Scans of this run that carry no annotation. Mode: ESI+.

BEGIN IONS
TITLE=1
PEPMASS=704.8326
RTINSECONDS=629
81.0305 67
87.0437 66
99.0790 66
117.0897 137
157.1229 75
233.1752 80
365.1363 999
366.1374 165
380.2442 69
704.8310 148
END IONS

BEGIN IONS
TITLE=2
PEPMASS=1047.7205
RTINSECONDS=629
87.0422 78
99.0791 42
969.6791 44
1024.1962 54
1025.2041 54
1044.2325 176
1044.7297 187
1045.2487 215
1045.7344 130
1047.7236 999
END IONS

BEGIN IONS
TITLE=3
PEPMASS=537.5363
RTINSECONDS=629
281.2963 202
282.2798 999
283.2838 215
299.3056 205
300.3084 54
537.5370 791
END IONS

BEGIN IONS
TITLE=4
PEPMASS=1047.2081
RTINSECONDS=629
87.0427 134
175.1402 33
313.1959 29
679.4494 29
1023.7104 53
1044.2208 120
1044.6587 29
1044.7286 169
1045.2484 189
1047.2114 999
END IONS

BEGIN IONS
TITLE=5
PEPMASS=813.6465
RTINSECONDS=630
117.0904 38
153.1379 38
283.2650 63
284.2663 100
809.5829 33
809.8221 36
810.6129 32
810.6982 36
811.5750 60
813.6447 999
END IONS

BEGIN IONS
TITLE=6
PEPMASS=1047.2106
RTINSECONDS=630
87.0418 61
365.1240 26
679.4763 24
1023.7044 47
1024.2017 48
1024.7142 40
1044.2328 216
1044.7299 211
1045.2469 209
1047.2122 999
END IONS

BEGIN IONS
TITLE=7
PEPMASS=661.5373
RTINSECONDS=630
87.0403 103
267.1189 173
319.1900 59
337.1064 118
379.2816 145
397.3821 58
551.3317 107
658.4910 55
659.5120 186
661.5367 999
END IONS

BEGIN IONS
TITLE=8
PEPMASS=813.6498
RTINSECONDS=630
153.1392 27
283.2713 41
284.2637 43
431.2757 28
701.5119 32
809.5966 27
810.6807 67
811.6234 68
812.0528 41
813.6456 999
END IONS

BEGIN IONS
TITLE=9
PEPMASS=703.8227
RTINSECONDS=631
81.0297 245
87.0426 540
117.0896 417
175.1313 228
305.8687 200
306.2047 197
365.1369 999
505.3394 221
679.4747 228
703.8244 464
END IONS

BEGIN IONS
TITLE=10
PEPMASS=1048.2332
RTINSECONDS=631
87.0418 69
1023.6983 43
1024.6917 36
1044.2279 105
1044.7222 137
1045.2476 141
1045.7516 204
1046.2571 98
1046.7104 569
1048.2322 999
END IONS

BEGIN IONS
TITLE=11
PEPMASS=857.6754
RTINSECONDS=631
117.0903 72
283.2648 89
670.4575 44
802.8931 241
803.2336 83
803.5616 100
803.8901 78
853.5754 52
853.7297 51
857.6706 999
END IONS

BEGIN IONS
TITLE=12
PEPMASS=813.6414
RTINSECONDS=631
101.0681 31
153.1406 41
157.1177 37
283.2679 60
809.7029 42
810.6957 38
810.9067 35
811.6187 73
812.0602 43
813.6467 999
END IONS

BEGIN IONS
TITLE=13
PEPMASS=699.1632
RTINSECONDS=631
117.0913 999
175.1333 897
215.1485 654
389.2581 588
505.3345 518
563.3751 551
621.4246 567
696.1436 942
696.4735 752
696.8089 547
END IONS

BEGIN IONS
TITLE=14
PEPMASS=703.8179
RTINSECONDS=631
87.0430 354
99.0792 315
117.0907 247
244.1687 264
325.2210 278
365.1376 999
447.2970 274
679.4620 336
701.5175 236
703.8194 306
END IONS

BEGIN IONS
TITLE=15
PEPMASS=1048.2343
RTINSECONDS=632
1024.2217 18
1024.7097 19
1044.2306 104
1044.7305 103
1045.2482 187
1045.7600 147
1046.1763 21
1046.2456 78
1046.7076 495
1048.2303 999
END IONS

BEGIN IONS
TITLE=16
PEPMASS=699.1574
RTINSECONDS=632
87.0422 380
117.0909 999
409.7701 309
447.2982 585
496.3312 417
505.3399 482
621.4118 349
696.1277 468
696.4771 806
696.7983 661
END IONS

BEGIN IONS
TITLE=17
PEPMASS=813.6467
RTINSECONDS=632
87.0440 45
283.2639 53
284.2679 54
557.4103 38
701.5015 49
809.5583 46
810.7073 29
810.8233 31
811.6206 53
813.6454 999
END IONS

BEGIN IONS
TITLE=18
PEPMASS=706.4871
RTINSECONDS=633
87.0426 27
117.0907 45
365.1352 172
366.1400 35
679.4583 32
703.8175 36
704.1511 48
704.4921 93
704.8363 79
706.4872 999
END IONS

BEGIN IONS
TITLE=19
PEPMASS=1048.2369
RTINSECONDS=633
679.4695 37
737.5043 35
1024.2100 30
1044.2281 75
1044.7330 92
1045.2574 103
1045.7526 100
1046.2535 98
1046.7096 516
1048.2349 999
END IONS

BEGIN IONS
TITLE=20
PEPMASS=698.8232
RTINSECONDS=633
87.0422 609
99.0785 427
117.0904 999
313.1950 424
325.2247 520
438.2878 513
447.2977 587
505.3285 490
679.4594 810
696.1400 602
END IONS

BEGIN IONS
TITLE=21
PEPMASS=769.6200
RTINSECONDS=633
133.0886 22
283.2634 20
284.2683 60
482.3343 26
728.5386 25
765.5486 25
765.5953 32
766.6133 26
767.5964 85
769.6193 999
END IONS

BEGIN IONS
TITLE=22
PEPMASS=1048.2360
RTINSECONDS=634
87.0427 32
233.1764 24
1024.2012 34
1044.2307 55
1044.7357 66
1045.2449 123
1045.7535 137
1046.2550 75
1046.7084 252
1048.2322 999
END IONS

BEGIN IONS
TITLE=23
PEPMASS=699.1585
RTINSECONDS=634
81.0301 454
87.0418 477
99.0810 622
117.0892 999
157.1258 448
267.1750 893
409.2690 522
438.2892 645
447.2963 548
679.4700 731
END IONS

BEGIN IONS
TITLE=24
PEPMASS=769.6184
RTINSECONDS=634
281.1701 29
283.2629 29
284.2616 34
350.2477 26
409.2739 26
765.6795 42
766.5527 27
766.6057 23
767.6052 56
769.6185 999
END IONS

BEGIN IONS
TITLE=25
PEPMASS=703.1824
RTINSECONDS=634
87.0425 569
117.0900 885
175.1306 392
267.1769 410
365.1371 999
409.2658 435
447.2920 493
505.3380 493
621.4194 453
679.4659 547
END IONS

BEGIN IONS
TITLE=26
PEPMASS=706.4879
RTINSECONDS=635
117.0892 36
247.8312 33
305.8736 34
365.1382 122
366.1409 28
467.3098 28
679.4549 28
704.4993 67
704.8334 81
706.4874 999
END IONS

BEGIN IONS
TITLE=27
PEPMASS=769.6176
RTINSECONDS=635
87.0371 18
101.0694 39
283.2649 26
284.2721 48
765.5917 26
766.5016 22
766.6493 46
767.4691 22
767.6151 63
769.6201 999
END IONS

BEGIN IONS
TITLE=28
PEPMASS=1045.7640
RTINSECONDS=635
87.0417 372
115.0737 189
117.0900 248
563.3759 267
679.4642 164
737.5058 248
853.5941 394
1027.7162 177
1044.2208 658
1045.7621 999
END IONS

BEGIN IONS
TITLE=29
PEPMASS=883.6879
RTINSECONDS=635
309.2782 64
861.2717 81
861.5814 67
879.6086 129
879.6680 69
879.9225 64
880.2750 91
880.5679 62
881.6752 106
883.6852 999
END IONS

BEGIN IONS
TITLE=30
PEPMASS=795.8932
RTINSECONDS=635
101.0974 413
117.0900 802
186.1212 381
247.8262 427
389.2518 469
467.3103 999
496.3371 501
563.3730 455
583.4000 618
793.4913 997
END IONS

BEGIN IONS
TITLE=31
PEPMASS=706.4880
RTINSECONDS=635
99.0791 28
117.0898 28
175.1331 22
186.1244 32
233.1754 33
365.1366 103
679.4565 22
704.4994 56
704.8345 76
706.4869 999
END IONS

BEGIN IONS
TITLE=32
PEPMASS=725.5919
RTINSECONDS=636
685.4373 647
686.4359 264
687.4396 86
706.1529 190
706.4863 196
706.8275 148
707.1668 80
722.6367 53
723.5847 71
725.5908 999
END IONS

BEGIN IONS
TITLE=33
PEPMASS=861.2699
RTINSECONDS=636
802.8893 91
803.2210 136
803.5620 70
857.5874 57
857.6664 370
858.6731 280
859.2828 78
859.6182 133
859.6740 109
861.2682 999
END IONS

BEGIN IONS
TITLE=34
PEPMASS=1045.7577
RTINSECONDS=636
99.0782 241
117.0914 240
447.2909 182
621.4218 203
679.4623 184
680.4753 258
737.4979 227
795.5465 422
911.6316 229
1045.7535 999
END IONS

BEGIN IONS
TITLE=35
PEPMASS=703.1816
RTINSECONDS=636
81.0297 326
117.0900 533
233.1720 360
325.2189 371
365.1368 999
438.2857 367
447.2944 394
496.3266 398
563.3794 332
679.4630 390
END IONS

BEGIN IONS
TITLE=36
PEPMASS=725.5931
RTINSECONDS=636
87.0427 77
685.4343 628
686.4398 249
687.4491 79
706.1473 174
706.4852 248
706.8229 83
707.1414 94
723.5837 87
725.5906 999
END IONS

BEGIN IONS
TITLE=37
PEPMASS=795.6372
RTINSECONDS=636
117.0888 111
438.2876 134
467.3059 148
496.3274 105
505.3336 115
554.3695 122
554.8815 107
679.4519 103
793.4918 198
795.6342 999
END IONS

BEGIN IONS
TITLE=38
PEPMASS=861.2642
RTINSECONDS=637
496.3223 74
802.8936 151
803.2191 122
803.5599 72
853.6036 55
857.6714 529
858.6723 275
859.2735 160
859.6226 256
861.2648 999
END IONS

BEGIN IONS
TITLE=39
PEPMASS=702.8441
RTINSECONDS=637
117.0898 777
305.8732 672
325.2214 551
365.1340 999
389.2505 721
438.2872 759
447.2932 706
467.3094 900
496.3278 653
563.3757 535
END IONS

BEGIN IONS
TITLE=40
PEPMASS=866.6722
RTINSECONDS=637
87.0447 36
706.8347 27
862.2809 55
862.6109 77
862.9300 28
863.5814 53
863.6568 63
864.5826 60
864.6814 34
866.6718 999
END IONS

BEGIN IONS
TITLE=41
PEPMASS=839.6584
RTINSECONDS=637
337.1124 29
427.3087 28
664.6224 32
682.6443 73
835.5746 65
836.2281 47
836.6951 28
837.6328 40
837.6613 45
839.6630 999
END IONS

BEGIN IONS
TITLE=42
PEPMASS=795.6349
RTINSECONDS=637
117.0912 201
186.1216 140
389.2498 122
447.2983 142
467.3130 180
525.3517 227
554.3759 113
737.5024 172
793.4896 255
795.6345 999
END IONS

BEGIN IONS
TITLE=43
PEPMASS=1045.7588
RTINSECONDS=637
87.0419 242
117.0880 319
175.1326 337
505.3390 262
679.4503 266
737.5054 284
795.5482 482
853.5891 310
1044.2253 246
1045.7611 999
END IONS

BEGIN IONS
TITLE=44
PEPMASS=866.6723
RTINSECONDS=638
581.4218 26
861.9609 26
862.2751 29
862.6065 36
863.5825 39
863.6613 53
864.5748 31
864.6791 21
864.9526 20
866.6731 999
END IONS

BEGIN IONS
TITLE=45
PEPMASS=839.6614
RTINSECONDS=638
309.2826 72
310.2804 32
682.6338 57
835.5898 46
835.7090 35
836.5576 34
836.7062 28
837.5774 34
837.6662 31
839.6610 999
END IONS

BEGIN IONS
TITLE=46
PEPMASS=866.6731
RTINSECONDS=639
500.3297 25
582.4378 31
706.1421 30
861.9536 28
862.2749 23
862.6042 46
862.9365 25
863.6114 59
864.5995 63
866.6730 999
END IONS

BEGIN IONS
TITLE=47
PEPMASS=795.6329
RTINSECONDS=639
101.0951 83
117.0910 141
175.1317 170
305.8737 82
447.2961 104
467.3033 120
496.3308 90
525.3506 105
793.4958 241
795.6307 999
END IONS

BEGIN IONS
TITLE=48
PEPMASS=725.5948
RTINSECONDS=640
87.0418 51
685.4390 280
686.4365 107
706.1519 124
706.4907 113
706.8214 71
707.1589 46
707.4890 36
723.4955 40
725.5909 999
END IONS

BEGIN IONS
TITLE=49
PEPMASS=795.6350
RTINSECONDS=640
117.0916 109
409.2632 83
438.2924 73
525.3488 102
525.8560 76
554.3743 126
679.4656 75
737.5071 120
793.4952 204
795.6341 999
END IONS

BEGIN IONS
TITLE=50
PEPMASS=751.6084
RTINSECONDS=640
365.1398 62
465.3369 54
747.4991 57
747.8743 66
748.5171 51
749.0214 73
749.5057 162
749.5984 120
749.8382 155
751.6080 999
END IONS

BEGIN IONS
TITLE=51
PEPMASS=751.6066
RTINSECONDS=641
706.1489 67
706.4893 84
748.5095 149
748.5891 61
749.0280 73
749.5042 133
749.5522 130
749.6002 92
749.8393 110
751.6099 999
END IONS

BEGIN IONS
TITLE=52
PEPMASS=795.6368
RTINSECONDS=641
117.0886 115
233.1754 123
438.2931 108
447.2930 89
467.3140 120
496.3297 125
554.3730 108
583.3975 86
793.5010 240
795.6360 999
END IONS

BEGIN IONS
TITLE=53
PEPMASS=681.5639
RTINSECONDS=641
337.1029 428
338.1075 98
365.1352 999
366.1394 222
663.4480 35
664.4561 31
678.4065 40
678.4446 43
681.5651 346
END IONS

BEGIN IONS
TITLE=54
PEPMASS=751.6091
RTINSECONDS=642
706.1378 40
725.8548 44
748.4805 52
748.5191 77
748.5920 68
749.0202 37
749.4974 45
749.5986 76
749.8314 63
751.6085 999
END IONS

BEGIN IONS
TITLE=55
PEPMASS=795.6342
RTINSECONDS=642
115.0730 64
117.0896 108
447.2899 65
496.3241 76
525.3558 65
554.3774 73
641.4462 67
737.5005 68
793.4933 256
795.6349 999
END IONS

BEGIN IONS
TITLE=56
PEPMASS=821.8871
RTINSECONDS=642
87.0413 123
802.8853 214
803.2263 529
803.5518 203
803.9044 98
818.6155 78
818.9070 73
819.9045 194
820.2332 194
821.8893 999
END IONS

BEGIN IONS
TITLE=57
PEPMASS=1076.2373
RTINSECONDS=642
87.0409 111
1047.7296 85
1048.2389 155
1052.7224 57
1073.1418 48
1073.2488 113
1073.6489 54
1073.7551 154
1074.2587 116
1076.2338 999
END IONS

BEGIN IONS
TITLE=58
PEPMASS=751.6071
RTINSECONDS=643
438.7940 42
465.3412 40
725.8269 46
748.6509 51
749.0187 66
749.4637 37
749.5136 123
749.6058 86
749.8401 64
751.6083 999
END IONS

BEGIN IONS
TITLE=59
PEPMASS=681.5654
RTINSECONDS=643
337.1046 638
338.1057 63
365.1360 999
366.1381 220
367.1405 34
678.4098 56
679.4604 37
681.5663 495
END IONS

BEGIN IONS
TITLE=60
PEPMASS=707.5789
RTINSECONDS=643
305.8756 191
365.1382 999
366.1411 195
679.4659 196
704.4980 321
704.8369 320
705.1637 272
705.4662 175
705.8054 233
707.5784 493
END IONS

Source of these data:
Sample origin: Homo sapiens
MS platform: maXis
Material: feces
Data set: Danone fermentation study
